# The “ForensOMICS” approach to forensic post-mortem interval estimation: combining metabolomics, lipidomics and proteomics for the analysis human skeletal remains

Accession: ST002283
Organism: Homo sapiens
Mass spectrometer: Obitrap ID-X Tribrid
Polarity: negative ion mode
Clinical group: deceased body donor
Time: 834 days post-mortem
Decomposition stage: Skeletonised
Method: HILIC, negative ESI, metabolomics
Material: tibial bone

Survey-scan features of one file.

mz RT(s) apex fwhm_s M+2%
912.602 647 1.3e5 109 -
868.670 647 8.9e4 5 23
914.602 647 5.2e4 52 -
810.716 647 4.1e4 5 -
861.690 648 8.0e4 6 -
955.648 649 1.5e5 120 -
879.552 649 5.0e4 35 -
826.691 649 4.5e4 6 -
798.716 650 6.8e4 6 -
757.544 650 5.4e4 35 -
782.571 650 3.9e4 46 -
780.705 650 3.9e4 5 -
899.628 650 3.8e4 72 -
1017.685 650 3.6e4 5 -
781.682 650 3.5e4 8 -
788.687 651 4.5e4 5 -
855.718 652 6.5e4 6 53
1044.698 652 6.3e4 77 -
887.728 652 1.8e5 5 23
687.663 652 9.6e4 9 -
955.714 652 6.0e4 5 -
949.698 652 4.3e4 4 -
870.715 653 5.5e4 6 -
919.597 653 1.3e5 100 -
710.664 653 1.2e5 6 -
833.562 653 8.1e4 53 -
792.607 653 7.0e4 109 -
700.635 653 7.0e4 5 -
701.639 653 5.1e4 6 -
881.733 653 3.7e4 8 -
933.572 653 3.5e4 68 -
754.690 654 1.5e5 5 14
744.661 654 9.8e4 5 37
913.744 654 8.7e4 9 -
661.648 654 7.2e4 6 -
740.673 654 5.0e4 4 -
872.775 654 4.6e4 10 -
981.730 654 4.0e4 7 -
730.645 655 4.8e4 4 -
871.772 656 7.4e4 10 -
852.688 656 5.0e4 4 -
832.563 656 1.6e5 74 -
752.674 656 5.3e4 4 -
713.678 656 4.0e4 8 -
884.600 656 3.9e4 7 -
742.646 656 3.8e4 6 -
801.658 657 1.6e5 6 18
1146.021 657 1.1e5 5 -
680.653 657 4.8e4 5 -
883.597 657 4.0e4 29 -
917.777 657 3.5e4 10 -
790.651 658 5.2e4 5 -
739.654 659 1.0e5 5 -
731.595 660 2.0e5 4 12
866.589 660 1.1e5 107 -
859.809 660 3.8e4 5 -
835.652 660 3.7e4 11 -
1121.886 662 3.6e4 11 -
794.721 665 1.0e5 5 25
784.692 665 9.8e4 5 38
802.702 665 5.5e4 11 -
815.673 666 2.0e5 6 20
954.648 666 1.7e5 120 -
865.586 666 1.5e5 111 -
812.731 666 6.8e4 9 -
956.647 667 8.6e4 120 -
873.824 667 6.3e4 4 -
832.713 667 4.0e4 4 -
724.679 668 1.9e5 6 13
758.676 669 1.3e5 5 44
714.650 669 1.1e5 5 43
842.741 669 5.3e4 3 -
741.670 669 3.6e4 5 -
768.705 669 2.0e5 6 16
798.715 669 6.3e4 6 -
993.635 669 3.7e4 64 -
788.687 670 5.0e4 5 44
867.588 670 4.3e4 65 -
1035.676 670 3.6e4 12 -
766.690 670 6.6e4 5 -
756.661 670 5.3e4 5 -
902.574 670 4.6e4 41 -
736.680 672 6.6e4 4 -
726.651 672 4.1e4 6 -
896.694 675 1.5e5 5 23
867.715 675 3.9e4 4 -
845.695 676 1.6e5 6 17
942.681 677 4.8e4 5 -
738.695 677 1.4e5 5 16
728.666 677 9.4e4 5 44
991.636 678 5.3e4 75 -
941.776 678 5.0e4 8 -
887.840 678 1.1e5 6 17
920.796 678 8.3e4 5 -
820.735 678 5.1e4 6 -
873.788 680 2.0e5 6 28
826.747 680 1.0e5 4 -
816.718 680 6.8e4 6 43
844.692 680 5.2e4 6 -
919.793 680 1.0e5 6 -
862.702 680 5.4e4 5 41
854.721 681 1.0e5 7 -
847.771 681 1.0e5 5 -
872.730 681 8.2e4 6 30
893.777 681 6.3e4 4 -
741.711 682 5.3e4 9 -
944.620 682 6.0e4 75 -
791.632 683 7.1e4 5 51
812.731 683 5.8e4 5 -
798.592 683 2.0e5 78 -
715.694 683 1.5e5 8 -
875.610 683 1.1e5 82 -
782.721 683 9.7e4 4 -
772.692 683 5.5e4 6 51
813.731 683 5.1e4 5 -
992.637 683 4.8e4 80 -
802.703 683 4.7e4 5 -
1034.676 683 4.4e4 44 -
857.557 683 4.2e4 38 -
444.889 683 3.8e4 32 -
742.713 683 3.7e4 7 -
822.611 684 1.4e5 81 -
786.708 685 1.4e5 5 43
796.737 685 1.8e5 5 17
689.679 685 6.0e4 7 -
855.557 685 5.8e4 83 -
833.652 686 1.4e5 135 -
823.616 686 1.0e5 83 -
839.613 686 3.7e4 11 -
896.581 686 3.5e4 30 -
750.695 688 9.8e4 6 -
740.666 688 5.7e4 5 35
760.614 688 3.6e4 33 -
574.846 689 4.4e4 90 -
876.610 691 4.0e4 29 -
791.604 692 1.1e5 30 -
904.601 692 5.5e4 33 -
957.646 692 4.2e4 67 -
901.855 694 8.1e4 7 -
856.559 694 4.6e4 62 -
822.751 694 4.2e4 6 -
1086.745 695 4.0e4 52 -
742.682 697 6.5e4 6 39
752.711 697 1.2e5 5 -
796.736 698 1.1e5 5 20
786.707 698 6.8e4 6 45
411.268 700 7.1e4 112 -
764.710 701 4.7e4 5 -
792.742 701 3.7e4 7 -
836.767 702 5.8e4 6 -
826.740 702 4.3e4 8 -
1029.809 703 4.3e4 5 76
895.652 705 6.5e4 29 -
729.579 705 4.6e4 5 -
811.669 706 4.3e4 4 -
915.871 706 1.4e5 6 29
870.631 706 1.3e5 57 -
988.695 706 4.1e4 19 -
949.589 706 3.6e4 7 -
1050.798 707 3.6e4 27 -
856.736 708 2.0e5 5 22
846.707 709 1.2e5 5 38
895.578 709 5.1e4 52 -
980.759 710 4.1e4 12 -
439.281 711 1.0e5 112 -
769.741 711 8.7e4 9 18
810.752 711 4.6e4 11 -
766.726 712 5.9e4 6 -
743.726 714 2.0e5 7 21
780.740 714 5.1e4 6 -
778.727 715 5.6e4 6 -
684.337 716 5.8e4 23 -
717.710 717 7.1e4 7 -
780.823 719 5.1e4 38 -
849.628 719 3.5e4 57 -
929.886 721 5.2e4 6 47
824.768 725 4.9e4 6 -
770.713 725 5.9e4 5 38
780.742 726 9.9e4 5 20
706.817 726 4.5e4 89 -
1049.796 726 4.3e4 16 -
814.739 726 3.6e4 6 -
720.407 727 4.8e4 12 -
441.279 727 4.7e4 23 -
636.821 729 4.2e4 41 -
1092.846 729 4.7e4 13 -
834.654 730 9.8e4 93 -
564.818 731 4.2e4 55 -
852.602 731 4.1e4 61 -
1091.843 731 5.1e4 18 -
1073.964 732 3.8e4 6 -
894.649 733 8.6e4 20 -
640.836 733 7.9e4 92 -
638.830 733 5.7e4 91 -
871.631 733 5.6e4 20 -
562.820 733 4.8e4 87 -
998.685 733 4.8e4 67 -
484.328 733 3.8e4 24 -
1051.797 733 3.5e4 17 -
909.677 734 1.9e5 20 -
